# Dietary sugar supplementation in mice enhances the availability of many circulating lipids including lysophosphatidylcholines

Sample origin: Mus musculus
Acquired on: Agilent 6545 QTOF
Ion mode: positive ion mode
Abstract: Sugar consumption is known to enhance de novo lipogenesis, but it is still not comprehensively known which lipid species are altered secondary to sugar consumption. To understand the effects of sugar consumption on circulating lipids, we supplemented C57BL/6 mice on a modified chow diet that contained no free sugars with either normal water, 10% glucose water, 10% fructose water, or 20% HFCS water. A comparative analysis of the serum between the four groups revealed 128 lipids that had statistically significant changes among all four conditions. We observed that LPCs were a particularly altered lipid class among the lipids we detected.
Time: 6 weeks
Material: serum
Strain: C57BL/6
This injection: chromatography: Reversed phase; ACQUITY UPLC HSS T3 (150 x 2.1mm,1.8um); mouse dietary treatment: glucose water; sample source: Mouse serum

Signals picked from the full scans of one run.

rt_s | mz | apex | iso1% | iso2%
1041 | 1199.9 | 3.7e2 | - | -
1041 | 986.5 | 3.4e2 | - | -
1041 | 908.5 | 2.7e2 | - | -
1041 | 958.5 | 1.4e3 | - | -
1041 | 1196.9 | 4.6e2 | - | -
1041 | 1197.4 | 3.5e2 | - | -
1042 | 771.6 | 1.5e3 | - | -
1042 | 1162.4 | 1.4e3 | 102 | 22
1042 | 841.5 | 9.9e2 | - | -
1042 | 842.5 | 9.8e2 | 43 | -
1042 | 798.6 | 5.9e2 | 48 | -
1042 | 770.6 | 5.1e2 | - | -
1042 | 844.5 | 4.0e2 | - | -
1042 | 772.1 | 1.6e3 | - | -
1042 | 980.5 | 9.4e2 | - | -
1042 | 1542.7 | 4.6e2 | - | -
1042 | 881.5 | 4.3e2 | - | -
1042 | 893.0 | 4.0e2 | - | -
1042 | 1205.3 | 3.4e2 | - | -
1042 | 1192.3 | 3.3e2 | - | -
1042 | 284.3 | 3.0e2 | - | -
1043 | 813.6 | 4.6e2 | - | -
1043 | 673.5 | 7.9e2 | - | -
1043 | 700.5 | 3.5e2 | - | -
1043 | 908.5 | 3.1e2 | - | -
1044 | 852.6 | 8.5e2 | - | -
1044 | 726.5 | 6.2e2 | - | -
1044 | 687.6 | 5.2e2 | - | -
1045 | 1187.9 | 9.6e2 | 41 | -
1045 | 674.5 | 3.9e2 | - | -
1045 | 700.5 | 3.5e2 | - | -
1045 | 757.6 | 3.0e2 | - | -
1045 | 866.5 | 2.9e2 | - | -
1045 | 1187.4 | 8.4e2 | 112 | -
1046 | 1592.2 | 1.0e3 | 120 | -
1046 | 796.6 | 9.2e2 | - | -
1046 | 797.1 | 6.2e2 | - | -
1046 | 283.3 | 5.5e2 | - | -
1046 | 814.5 | 4.3e2 | 81 | -
1046 | 1570.2 | 1.3e3 | 106 | -
1047 | 1212.9 | 1.2e3 | 43 | -
1047 | 1030.5 | 5.2e2 | - | -
1047 | 917.6 | 1.4e3 | 69 | -
1047 | 792.6 | 1.4e3 | 51 | -
1047 | 1213.4 | 1.2e3 | - | -
1047 | 1212.4 | 9.2e2 | - | -
1047 | 890.5 | 9.2e2 | 64 | -
1047 | 184.1 | 8.5e2 | - | -
1047 | 797.6 | 4.6e2 | - | -
1047 | 722.5 | 3.5e2 | - | -
1048 | 1008.5 | 9.0e2 | 51 | -
1048 | 821.6 | 8.8e2 | 49 | -
1048 | 794.6 | 6.4e2 | - | -
1048 | 1237.4 | 5.0e2 | - | -
1048 | 752.6 | 4.6e2 | - | -
1048 | 1618.2 | 3.6e2 | - | -
1048 | 550.6 | 1.6e3 | - | -
1048 | 1620.2 | 1.1e3 | 105 | -
1048 | 530.4 | 8.8e2 | - | -
1048 | 1237.9 | 8.5e2 | 43 | -
1048 | 892.5 | 7.7e2 | - | -
1048 | 1238.4 | 6.7e2 | - | -
1048 | 1642.2 | 6.6e2 | 114 | -
1048 | 968.6 | 4.0e2 | - | -
1048 | 1225.9 | 3.8e2 | - | -
1049 | 822.1 | 7.5e2 | - | -
1049 | 902.6 | 5.9e2 | - | -
1049 | 820.6 | 8.7e2 | - | -
1049 | 1597.2 | 3.0e2 | - | -
1050 | 814.6 | 1.0e3 | - | -
1050 | 1180.7 | 5.5e2 | - | -
1050 | 795.6 | 3.4e2 | - | -
1050 | 869.7 | 6.2e2 | - | -
1050 | 551.6 | 6.1e2 | - | -
1050 | 1169.2 | 5.7e2 | - | -
1050 | 748.5 | 3.6e2 | - | -
1050 | 1181.2 | 2.9e2 | - | -
1051 | 854.6 | 7.6e2 | 52 | -
1051 | 742.0 | 4.6e2 | - | -
1051 | 1169.7 | 3.5e2 | - | -
1051 | 1596.2 | 3.3e2 | - | -
1051 | 794.6 | 6.8e2 | - | -
1051 | 572.4 | 5.9e2 | - | -
1051 | 1179.7 | 4.7e2 | - | -
1051 | 742.5 | 4.2e2 | - | -
1051 | 484.4 | 4.0e2 | - | -
1051 | 936.6 | 2.9e2 | - | -
1052 | 868.7 | 1.2e3 | - | -
1052 | 413.4 | 3.5e2 | - | -
1052 | 1180.2 | 6.0e2 | - | -
1052 | 1155.7 | 3.2e2 | - | -
1053 | 858.6 | 6.9e2 | - | -
1053 | 1480.9 | 6.2e2 | - | -
1053 | 795.6 | 3.4e2 | - | -
1053 | 775.4 | 6.2e2 | - | -
1053 | 1168.7 | 4.4e2 | - | -
1054 | 774.9 | 7.2e2 | - | -
1054 | 761.9 | 4.6e2 | - | -
1054 | 594.5 | 4.3e2 | - | -
1054 | 1168.2 | 2.9e2 | - | -
1054 | 1144.2 | 3.0e2 | - | -
1055 | 1478.9 | 1.6e3 | 78 | -
1055 | 492.4 | 8.2e2 | 38 | -
1055 | 859.6 | 3.6e2 | - | -
1055 | 770.6 | 3.0e2 | - | -
1055 | 716.4 | 4.4e2 | - | -
1056 | 1155.2 | 3.9e2 | - | -
1057 | 766.6 | 8.5e2 | 58 | -
1057 | 821.1 | 1.0e3 | - | -
1058 | 820.6 | 9.5e2 | - | -
1058 | 283.3 | 7.6e2 | - | -
1058 | 844.7 | 7.3e2 | - | -
1058 | 796.1 | 4.8e2 | - | -
1059 | 830.6 | 4.8e2 | 58 | -
1059 | 815.7 | 3.6e2 | - | -
1059 | 1213.9 | 3.1e2 | - | -
1059 | 1536.2 | 1.3e3 | 89 | -
1059 | 810.1 | 9.0e2 | - | -
1059 | 710.6 | 8.8e2 | 44 | -
1059 | 1574.2 | 4.6e2 | - | -
1059 | 798.6 | 4.1e2 | - | -
1060 | 548.5 | 4.0e2 | - | -
1060 | 1201.9 | 1.0e3 | 56 | -
1060 | 1202.4 | 1.0e3 | 31 | -
1060 | 1213.4 | 3.4e2 | - | -
1061 | 866.5 | 1.4e3 | 61 | -
1061 | 1572.2 | 1.2e3 | 82 | -
1061 | 984.5 | 1.1e3 | 54 | -
1061 | 797.6 | 8.9e2 | - | -
1061 | 1201.4 | 8.1e2 | - | -
1061 | 798.1 | 7.8e2 | - | -
1061 | 795.6 | 6.7e2 | - | -
1061 | 845.7 | 4.8e2 | - | -
1061 | 945.6 | 4.4e2 | - | -
1061 | 1028.5 | 3.7e2 | - | -
1061 | 908.6 | 3.7e2 | - | -
1061 | 1594.2 | 9.6e2 | 121 | -
1061 | 869.5 | 3.8e2 | - | -
1062 | 919.6 | 2.9e2 | - | -
1063 | 870.6 | 2.9e2 | - | -
1063 | 909.5 | 3.0e2 | - | -
1064 | 819.6 | 8.7e2 | - | -
1065 | 961.5 | 4.1e2 | - | -
1065 | 917.6 | 2.7e2 | - | -
1065 | 818.6 | 1.7e3 | - | -
1065 | 538.5 | 1.1e3 | 35 | -
1065 | 1006.5 | 6.9e2 | - | -
1065 | 840.6 | 5.5e2 | 46 | -
1065 | 776.6 | 3.7e2 | - | -
1066 | 625.6 | 8.4e2 | 43 | -
1066 | 440.4 | 4.1e2 | - | -
1066 | 520.5 | 7.9e2 | - | -
1066 | 944.6 | 6.8e2 | - | -
1067 | 790.5 | 1.2e3 | 49 | -
1067 | 774.6 | 2.6e2 | - | -
1067 | 722.5 | 2.4e2 | - | -
1068 | 844.7 | 4.1e2 | - | -
1068 | 1271.5 | 3.3e2 | - | -
1069 | 704.5 | 3.1e2 | - | -
1070 | 283.3 | 8.5e2 | - | -
1071 | 776.6 | 6.5e2 | - | -
1071 | 752.6 | 5.3e2 | 57 | -
1071 | 627.3 | 7.8e2 | 39 | -
1071 | 159.0 | 4.1e2 | - | -
1072 | 643.3 | 1.0e3 | 39 | -
1072 | 335.2 | 3.9e2 | - | -
1073 | 961.8 | 4.6e2 | - | -
1073 | 749.5 | 4.2e2 | - | -
1073 | 792.6 | 3.9e2 | - | -
1073 | 227.0 | 3.2e2 | - | -
1073 | 673.6 | 1.1e3 | 47 | -
1074 | 586.5 | 7.4e2 | - | -
1074 | 672.4 | 2.8e2 | - | -
1074 | 748.5 | 7.4e2 | - | -
1074 | 264.9 | 5.8e2 | - | -
1074 | 687.6 | 5.3e2 | - | -
1075 | 820.6 | 1.2e3 | - | -
1075 | 608.5 | 8.2e2 | - | -
1075 | 242.9 | 7.8e2 | - | -
1075 | 700.4 | 3.0e2 | - | -
1075 | 936.6 | 2.7e2 | - | -
1075 | 744.5 | 6.3e2 | 55 | -
1075 | 796.6 | 3.9e2 | - | -
1076 | 220.9 | 6.0e2 | - | -
1076 | 766.5 | 4.6e2 | - | -
1076 | 838.6 | 2.7e2 | - | -
1077 | 445.4 | 1.5e3 | - | -
1077 | 744.6 | 6.9e2 | - | -
1078 | 836.6 | 1.7e3 | 35 | -
1078 | 761.6 | 1.1e3 | 29 | -
1078 | 815.6 | 5.6e2 | - | -
1078 | 903.6 | 5.3e2 | - | -
1078 | 842.6 | 5.1e2 | - | -
1078 | 632.6 | 3.2e2 | - | -
1078 | 919.6 | 7.0e2 | - | -
1078 | 858.6 | 3.7e2 | - | -
1079 | 288.9 | 3.0e2 | - | -
1079 | 446.4 | 5.1e2 | - | -
1080 | 820.6 | 1.5e3 | 57 | -
1080 | 788.6 | 9.6e2 | - | -
1080 | 774.6 | 8.7e2 | 54 | -
1080 | 902.6 | 8.5e2 | - | -
1080 | 850.6 | 5.1e2 | - | -
1080 | 796.6 | 4.9e2 | - | -
1080 | 920.6 | 4.6e2 | - | -
1080 | 744.6 | 3.5e2 | - | -
1082 | 360.4 | 6.4e2 | - | -
1082 | 369.4 | 4.1e2 | - | -
1082 | 864.6 | 2.5e2 | - | -
1082 | 528.4 | 3.4e2 | - | -
1083 | 790.6 | 5.3e2 | - | -
1083 | 833.6 | 3.8e2 | - | -
1083 | 752.6 | 3.7e2 | - | -
1083 | 996.5 | 2.8e2 | - | -
1083 | 563.5 | 1.4e3 | 38 | -
1083 | 877.7 | 6.7e2 | 63 | -
1083 | 613.5 | 3.7e2 | - | -
1083 | 905.5 | 3.7e2 | - | -
1083 | 284.3 | 3.4e2 | - | -
1084 | 863.7 | 1.0e3 | 56 | -
1084 | 752.6 | 7.1e2 | 46 | -
1084 | 663.5 | 5.5e2 | - | -
1084 | 607.5 | 4.2e2 | - | -
1084 | 838.6 | 3.7e2 | - | -
1084 | 974.5 | 2.9e2 | - | -
1084 | 936.6 | 2.7e2 | - | -
1084 | 585.5 | 7.4e2 | 51 | -
1084 | 428.4 | 5.6e2 | - | -
1084 | 832.6 | 5.3e2 | - | -
1084 | 888.5 | 5.2e2 | - | -
1084 | 1471.9 | 4.5e2 | - | -
1084 | 784.6 | 3.2e2 | - | -
1084 | 440.4 | 3.1e2 | - | -
1085 | 794.6 | 9.5e2 | 59 | -
1085 | 774.6 | 7.9e2 | - | -
1085 | 1492.9 | 7.8e2 | 79 | -
1085 | 824.6 | 5.4e2 | 50 | -
1085 | 664.6 | 5.1e2 | 65 | -
1085 | 792.6 | 3.1e2 | - | -
1085 | 768.9 | 4.6e2 | - | -
1085 | 769.4 | 3.8e2 | - | -
1086 | 802.6 | 9.8e2 | - | -
1086 | 1470.9 | 5.8e2 | - | -
1086 | 720.6 | 3.9e2 | - | -
1086 | 824.6 | 4.7e2 | - | -
1086 | 500.4 | 4.0e2 | - | -
1087 | 159.0 | 4.8e2 | - | -
1087 | 567.4 | 2.9e2 | - | -
1089 | 1109.7 | 6.3e2 | 70 | -
1089 | 264.9 | 4.4e2 | - | -
1089 | 501.4 | 2.9e2 | - | -
1090 | 805.5 | 3.2e2 | - | -
1090 | 227.0 | 3.6e2 | - | -
1091 | 572.4 | 3.9e2 | - | -
1091 | 562.5 | 5.0e2 | - | -
1091 | 540.5 | 4.3e2 | - | -
1092 | 284.3 | 2.3e2 | - | -
1093 | 716.4 | 3.8e2 | - | -
1094 | 450.4 | 4.4e2 | - | -
1094 | 788.6 | 4.1e2 | - | -
1095 | 865.7 | 5.5e2 | - | -
1095 | 879.7 | 5.4e2 | - | -
1095 | 768.6 | 4.2e2 | - | -
1095 | 764.6 | 4.0e2 | - | -
1095 | 805.6 | 3.8e2 | - | -
1095 | 429.4 | 3.9e2 | - | -
1096 | 484.4 | 4.2e2 | - | -
1096 | 625.6 | 8.0e2 | - | -
1096 | 890.5 | 4.0e2 | - | -
1096 | 806.6 | 3.3e2 | - | -
1097 | 838.6 | 4.4e2 | - | -
1097 | 936.6 | 2.5e2 | - | -
1098 | 818.6 | 3.8e2 | - | -
1098 | 704.5 | 3.2e2 | - | -
1098 | 796.6 | 1.4e3 | - | -
1098 | 800.6 | 1.3e3 | 46 | -
1098 | 639.5 | 6.7e2 | 65 | -
1098 | 761.6 | 4.2e2 | - | -
1098 | 634.5 | 3.5e2 | - | -
1098 | 636.6 | 3.5e2 | - | -
1099 | 702.5 | 5.1e2 | - | -
1099 | 822.6 | 3.3e2 | - | -
1100 | 796.6 | 1.2e3 | 40 | -
1100 | 575.5 | 4.5e2 | - | -
1101 | 764.6 | 3.0e2 | - | -
1102 | 264.9 | 5.0e2 | - | -
1102 | 759.6 | 3.4e2 | - | -
1102 | 413.4 | 5.4e2 | - | -
1103 | 839.7 | 5.7e2 | 60 | -
1103 | 864.5 | 5.3e2 | - | -
1103 | 159.0 | 3.4e2 | - | -
1103 | 581.6 | 4.3e2 | - | -
1103 | 785.6 | 3.9e2 | - | -
1103 | 722.5 | 3.2e2 | - | -
1104 | 796.5 | 1.6e3 | 50 | -
1104 | 853.7 | 4.1e2 | - | -
1104 | 429.4 | 2.9e2 | - | -
1105 | 804.5 | 5.0e2 | - | -
1105 | 788.6 | 1.1e3 | - | -
1106 | 881.5 | 3.7e2 | - | -
1106 | 227.0 | 3.8e2 | - | -
1107 | 283.3 | 7.1e2 | - | -
1107 | 716.4 | 3.4e2 | - | -
1108 | 663.5 | 5.0e2 | - | -
1109 | 762.6 | 1.5e3 | 47 | -
1109 | 784.6 | 4.8e2 | - | -
1109 | 794.6 | 4.0e2 | - | -
1109 | 639.7 | 3.2e2 | - | -
1110 | 748.6 | 3.3e2 | - | -
1110 | 792.6 | 2.8e2 | - | -
1111 | 772.6 | 7.6e2 | - | -
1111 | 601.5 | 3.4e2 | - | -
1111 | 776.5 | 8.1e2 | - | -
1111 | 758.6 | 3.1e2 | - | -
1112 | 569.5 | 7.4e2 | - | -
1112 | 778.7 | 6.2e2 | - | -
1112 | 530.5 | 6.2e2 | - | -
1112 | 869.6 | 3.1e2 | - | -
1113 | 1506.9 | 7.5e2 | - | -
1113 | 798.5 | 6.8e2 | - | -
1113 | 773.6 | 4.3e2 | - | -
1113 | 440.4 | 2.4e2 | - | -
1113 | 515.4 | 9.7e2 | - | -
1113 | 834.7 | 6.1e2 | - | -
1113 | 896.6 | 5.9e2 | - | -
1113 | 775.9 | 5.4e2 | - | -
1113 | 1508.9 | 3.4e2 | - | -
1114 | 1484.9 | 6.9e2 | 90 | -
1114 | 529.5 | 1.3e3 | - | -
1114 | 878.6 | 1.1e3 | 62 | -
1114 | 841.7 | 4.5e2 | - | -
1114 | 802.6 | 3.5e2 | - | -
1115 | 689.5 | 1.2e3 | 47 | -
1115 | 833.7 | 9.9e2 | - | -
1115 | 826.6 | 7.3e2 | 52 | -
1115 | 684.6 | 6.3e2 | - | -
1115 | 1507.9 | 6.3e2 | - | -
1115 | 570.5 | 3.9e2 | - | -
1115 | 728.6 | 7.8e2 | 51 | -
1115 | 780.6 | 6.7e2 | 57 | -
1115 | 773.6 | 3.2e2 | - | -
1116 | 799.5 | 4.1e2 | - | -
1116 | 284.3 | 3.7e2 | - | -
1116 | 895.6 | 1.0e3 | - | -
1116 | 868.6 | 5.8e2 | - | -
1116 | 705.5 | 3.8e2 | - | -
1116 | 761.6 | 3.4e2 | - | -
1117 | 748.5 | 2.9e2 | - | -
1117 | 946.6 | 3.2e2 | - | -
1118 | 528.4 | 3.8e2 | - | -
1118 | 501.4 | 3.4e2 | - | -
1118 | 283.3 | 7.6e2 | - | -
1118 | 159.0 | 4.0e2 | - | -
1118 | 936.6 | 3.5e2 | - | -
1119 | 814.6 | 6.1e2 | - | -
1120 | 836.6 | 4.6e2 | - | -
1121 | 672.4 | 2.8e2 | - | -
1123 | 242.9 | 5.7e2 | - | -
1123 | 704.5 | 3.9e2 | - | -
1123 | 429.4 | 3.2e2 | - | -
1124 | 580.4 | 9.6e2 | 40 | -
1124 | 815.6 | 4.1e2 | - | -
1124 | 730.6 | 1.0e3 | 49 | -
1125 | 784.6 | 6.2e2 | 77 | -
1125 | 264.9 | 3.6e2 | - | -
1125 | 774.5 | 2.9e2 | - | -
1125 | 528.4 | 3.9e2 | - | -
1125 | 746.6 | 2.8e2 | - | -
1126 | 782.6 | 4.0e2 | - | -
1126 | 440.4 | 2.7e2 | - | -
1127 | 795.6 | 4.0e2 | - | -
1127 | 804.6 | 1.2e3 | 59 | -
1127 | 792.6 | 9.2e2 | - | -
1128 | 782.7 | 6.0e2 | 58 | -
1128 | 1441.1 | 4.3e2 | 108 | -
1128 | 748.5 | 3.1e2 | - | -
1128 | 738.6 | 3.0e2 | - | -
1129 | 703.4 | 7.9e2 | - | -
1129 | 794.6 | 5.3e2 | - | -
1129 | 520.5 | 4.6e2 | - | -
1129 | 755.6 | 3.4e2 | - | -
1129 | 815.6 | 3.7e2 | - | -
1130 | 944.7 | 5.1e2 | - | -
1130 | 743.4 | 4.8e2 | - | -
1130 | 607.4 | 9.9e2 | 42 | -
1130 | 1325.9 | 9.1e2 | 89 | -
1130 | 821.4 | 3.5e2 | - | -
1131 | 1363.9 | 1.6e3 | 101 | -
1131 | 688.4 | 5.8e2 | - | -
1131 | 770.4 | 5.7e2 | - | -
1131 | 883.4 | 3.5e2 | - | -
1131 | 945.7 | 3.1e2 | - | -
1132 | 484.4 | 3.7e2 | - | -
1133 | 704.5 | 3.2e2 | - | -
1133 | 846.6 | 4.9e2 | - | -
1134 | 788.6 | 1.7e3 | - | -
1134 | 532.5 | 3.4e2 | - | -
1134 | 1251.0 | 2.7e2 | - | -
1135 | 566.6 | 8.9e2 | 41 | -
1135 | 665.5 | 8.1e2 | 41 | -
